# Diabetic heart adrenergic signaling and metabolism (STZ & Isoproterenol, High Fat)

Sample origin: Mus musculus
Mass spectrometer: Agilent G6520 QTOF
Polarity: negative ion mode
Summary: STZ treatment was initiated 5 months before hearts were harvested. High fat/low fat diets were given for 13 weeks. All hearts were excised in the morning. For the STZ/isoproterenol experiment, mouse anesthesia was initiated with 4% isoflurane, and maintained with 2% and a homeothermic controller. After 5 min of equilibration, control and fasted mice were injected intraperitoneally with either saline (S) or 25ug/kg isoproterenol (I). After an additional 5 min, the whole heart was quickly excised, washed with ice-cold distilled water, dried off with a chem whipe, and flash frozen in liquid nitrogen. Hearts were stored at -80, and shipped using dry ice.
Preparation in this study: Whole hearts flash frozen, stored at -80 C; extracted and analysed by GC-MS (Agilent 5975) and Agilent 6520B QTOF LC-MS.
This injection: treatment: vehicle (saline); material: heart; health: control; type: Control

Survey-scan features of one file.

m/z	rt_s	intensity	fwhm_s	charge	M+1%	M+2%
835.495	196	8.5e2	23	-	-	-
183.001	197	3.7e3	14	1	21	-
602.281	197	1.1e3	32	-	-	-
554.313	197	1.0e3	20	-	-	-
846.586	198	2.8e3	96	-	-	-
743.508	198	2.1e3	17	-	-	-
369.106	198	1.5e3	13	-	-	-
258.059	198	1.3e3	56	-	-	-
288.149	198	8.4e2	32	-	-	-
434.218	199	2.4e3	11	1	36	-
141.007	199	1.4e3	65	-	-	-
418.280	199	1.1e3	10	-	-	-
778.500	199	9.7e2	20	-	-	-
683.564	199	9.1e2	35	-	-	-
237.102	200	1.6e3	11	-	-	-
477.327	200	9.5e2	9	-	-	-
826.466	200	8.7e2	13	-	-	-
375.306	200	7.9e2	19	-	-	-
227.187	201	1.0e3	19	-	-	-
913.537	201	9.8e2	22	-	-	-
523.260	201	8.9e2	14	-	-	-
389.243	202	1.6e3	9	-	-	-
620.573	202	1.6e3	54	-	-	-
243.056	202	1.4e3	9	-	-	-
283.014	202	1.1e3	33	-	-	-
991.916	202	8.6e2	41	-	-	-
151.051	203	2.9e3	56	-	-	-
399.236	203	2.3e3	10	-	-	-
143.029	203	1.7e3	29	-	-	-
289.045	203	1.2e3	5	-	-	-
786.481	203	1.1e3	11	1	52	-
869.500	203	8.0e2	6	-	-	-
788.486	204	1.3e3	29	-	-	-
477.334	204	1.3e3	20	-	-	-
588.409	204	1.1e3	8	-	-	-
246.038	204	1.0e3	16	-	-	-
116.959	204	8.7e2	11	-	-	-
641.529	204	7.9e2	46	-	-	-
841.475	205	4.0e3	15	-	-	-
275.153	205	2.1e3	14	-	-	-
791.481	205	1.8e3	10	-	-	-
537.357	205	1.6e3	21	-	-	-
263.101	205	1.1e3	9	-	-	-
242.064	206	3.6e3	37	-	-	-
711.917	206	7.9e2	20	-	-	-
861.513	207	2.9e3	29	-	-	-
406.139	207	2.5e3	57	1	41	-
445.347	207	1.9e3	22	-	-	-
621.576	207	1.1e3	26	-	-	-
359.099	207	9.2e2	27	-	-	-
362.219	208	4.2e3	13	-	-	-
165.066	208	2.9e3	54	-	-	-
271.088	208	1.3e3	61	-	-	-
680.586	208	9.8e2	29	-	-	-
208.059	208	8.1e2	14	-	-	-
900.539	209	3.1e3	41	1	75	-
479.154	209	1.2e3	45	-	-	-
110.027	209	1.2e3	31	-	-	-
443.250	209	1.2e3	13	-	-	-
407.139	209	1.2e3	55	-	-	-
461.340	209	1.1e3	20	-	-	-
92.921	209	1.1e3	27	-	-	-
769.469	210	2.1e3	13	-	-	-
590.419	210	1.6e3	25	-	-	-
215.150	210	8.1e2	21	-	-	-
874.525	211	3.4e3	31	1	61	-
381.264	211	1.7e3	6	-	-	-
858.499	211	1.1e3	33	1	75	-
946.496	211	8.5e2	22	-	-	-
383.278	212	4.3e3	11	1	40	-
449.320	212	9.3e2	16	-	-	-
369.277	212	8.2e2	13	-	-	-
828.510	213	2.9e3	40	1	52	-
922.456	214	2.0e3	41	1	66	-
800.507	214	8.9e2	11	-	-	-
393.231	214	8.4e2	9	-	-	-
339.306	215	1.3e3	16	-	-	-
986.560	216	2.0e3	23	1	60	28
820.486	216	1.1e3	4	-	-	-
114.023	217	2.8e3	32	-	-	-
744.466	217	1.3e3	5	-	-	-
893.529	217	1.3e3	38	-	-	-
168.979	217	9.1e2	13	-	-	-
924.460	218	1.7e3	41	1	58	-
960.609	218	8.2e2	29	-	-	-
733.368	219	1.8e3	17	1	62	-
385.287	219	1.7e3	17	-	-	-
343.246	220	4.5e3	15	1	29	-
602.420	220	2.6e3	15	1	42	-
193.111	220	2.4e3	18	-	-	-
339.302	220	1.2e3	5	-	-	-
107.078	220	1.0e3	16	-	-	-
415.215	220	8.7e2	11	-	-	-
349.198	221	2.4e3	16	-	-	-
385.292	221	1.7e3	12	-	-	-
161.122	221	1.2e3	15	-	-	-
395.209	221	1.1e3	8	-	-	-
560.413	221	9.7e2	16	-	-	-
249.172	222	2.2e3	14	-	-	-
219.126	222	2.1e3	16	-	-	-
